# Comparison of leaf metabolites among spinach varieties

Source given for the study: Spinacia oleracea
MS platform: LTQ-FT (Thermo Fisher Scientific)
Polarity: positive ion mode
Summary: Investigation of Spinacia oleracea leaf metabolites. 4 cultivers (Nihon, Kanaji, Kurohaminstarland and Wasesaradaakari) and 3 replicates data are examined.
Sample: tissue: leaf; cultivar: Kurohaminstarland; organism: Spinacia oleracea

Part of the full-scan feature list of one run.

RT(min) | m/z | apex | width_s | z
50.00 | 378.035 | 2.5e5 | 21 | -
50.19 | 378.035 | 2.7e5 | 9 | -
50.19 | 380.032 | 8.8e4 | 34 | -
50.50 | 236.184 | 4.9e4 | 30 | -
50.53 | 795.582 | 5.2e4 | 32 | 1
50.53 | 615.498 | 4.6e4 | 32 | -
50.60 | 376.039 | 3.0e5 | 11 | -
50.63 | 794.578 | 1.1e5 | 35 | -
50.66 | 235.180 | 2.5e5 | 60 | -
50.75 | 1139.653 | 6.1e4 | 273 | 1
50.78 | 378.035 | 3.7e5 | 34 | -
50.78 | 610.284 | 1.2e5 | 1356 | 1
50.78 | 380.032 | 1.1e5 | 28 | -
50.81 | 235.180 | 2.7e5 | 26 | 1
50.87 | 619.436 | 6.9e4 | 11 | 1
51.00 | 609.281 | 3.8e5 | 182 | -
51.00 | 378.035 | 3.6e5 | 20 | 1
51.16 | 235.181 | 2.5e5 | 8 | -
51.29 | 378.035 | 3.8e5 | 12 | -
51.29 | 235.181 | 3.3e5 | 8 | -
51.29 | 303.647 | 1.5e5 | 10 | 2
51.29 | 607.311 | 8.9e4 | 28 | 1
51.29 | 303.652 | 4.9e4 | 13 | 2
51.32 | 607.302 | 2.9e5 | 28 | 1
51.32 | 607.255 | 4.8e4 | 16 | 1
51.34 | 607.291 | 4.9e6 | 28 | 1
51.34 | 303.641 | 6.8e4 | 23 | 2
51.34 | 303.651 | 5.5e4 | 26 | 2
51.37 | 1213.578 | 1.1e5 | 20 | 1
51.40 | 607.273 | 3.8e5 | 28 | 1
51.40 | 303.640 | 4.4e4 | 16 | 2
51.43 | 303.646 | 1.3e5 | 28 | -
51.43 | 1216.568 | 5.1e4 | 38 | 1
51.46 | 378.035 | 3.1e5 | 7 | -
51.54 | 1215.563 | 5.2e4 | 39 | -
51.56 | 236.184 | 6.0e4 | 6 | -
51.62 | 235.180 | 3.0e5 | 25 | 1
51.67 | 378.035 | 3.4e5 | 13 | -
51.67 | 380.032 | 1.1e5 | 20 | 1
51.76 | 235.180 | 3.0e5 | 31 | 1
51.76 | 377.041 | 6.3e4 | 25 | -
51.79 | 1124.681 | 1.1e5 | 229 | -
51.91 | 378.035 | 3.4e5 | 59 | -
52.16 | 1123.678 | 1.8e5 | 227 | -
52.22 | 376.038 | 3.9e5 | 43 | -
52.22 | 235.180 | 2.6e5 | 22 | -
52.36 | 377.041 | 6.1e4 | 28 | -
52.42 | 235.180 | 2.8e5 | 21 | 1
52.82 | 376.038 | 3.7e5 | 38 | -
52.82 | 378.035 | 2.9e5 | 52 | -
52.82 | 235.180 | 2.6e5 | 43 | 1
52.92 | 376.038 | 3.1e5 | 12 | -
53.07 | 607.291 | 1.4e5 | 20 | 1
53.07 | 377.041 | 5.4e4 | 11 | -
53.25 | 599.409 | 7.1e5 | 20 | 1
53.25 | 617.420 | 1.6e5 | 20 | 1
53.37 | 766.547 | 1.0e5 | 23 | -
53.53 | 376.039 | 2.8e5 | 13 | -
53.59 | 583.414 | 5.9e4 | 18 | 1
53.62 | 601.426 | 4.4e4 | 15 | 1
53.65 | 235.181 | 2.4e5 | 11 | -
53.65 | 615.404 | 5.0e4 | 22 | -
53.74 | 378.035 | 3.0e5 | 50 | 1
53.74 | 235.180 | 2.5e5 | 36 | 1
53.77 | 376.038 | 3.4e5 | 41 | -
54.04 | 377.041 | 5.4e4 | 18 | -
54.31 | 775.536 | 5.0e4 | 31 | 1
54.34 | 613.482 | 1.9e5 | 31 | 1
54.41 | 806.578 | 7.5e4 | 41 | 1
54.52 | 378.035 | 2.6e5 | 19 | -
54.52 | 792.562 | 1.7e5 | 45 | 1
54.52 | 377.041 | 5.1e4 | 23 | -
54.69 | 1123.677 | 1.4e5 | 36 | -
54.80 | 378.035 | 2.5e5 | 15 | -
54.90 | 1124.681 | 1.1e5 | 35 | 1
54.93 | 236.184 | 5.6e4 | 54 | -
55.04 | 377.041 | 1.1e5 | 29 | -
55.07 | 235.180 | 2.9e5 | 37 | -
55.07 | 379.038 | 7.6e4 | 22 | 1
55.07 | 609.263 | 5.8e4 | 56 | 1
55.07 | 541.281 | 4.9e4 | 8 | -
55.07 | 553.261 | 4.8e4 | 14 | -
55.17 | 380.032 | 1.2e5 | 12 | -
55.31 | 376.039 | 4.0e5 | 8 | -
55.47 | 376.039 | 3.5e5 | 9 | -
55.53 | 235.180 | 2.9e5 | 31 | -
55.53 | 380.032 | 1.5e5 | 21 | -
55.53 | 379.038 | 7.3e4 | 15 | -
55.53 | 376.043 | 5.5e4 | 7 | -
55.66 | 378.035 | 5.0e5 | 11 | 1
55.66 | 236.184 | 5.0e4 | 41 | -
55.94 | 376.039 | 2.7e5 | 8 | -
56.18 | 378.035 | 5.1e5 | 33 | -
56.18 | 235.180 | 2.7e5 | 41 | 1
56.18 | 380.032 | 1.5e5 | 49 | 1
56.28 | 376.039 | 3.4e5 | 10 | -
56.74 | 235.180 | 2.7e5 | 7 | -
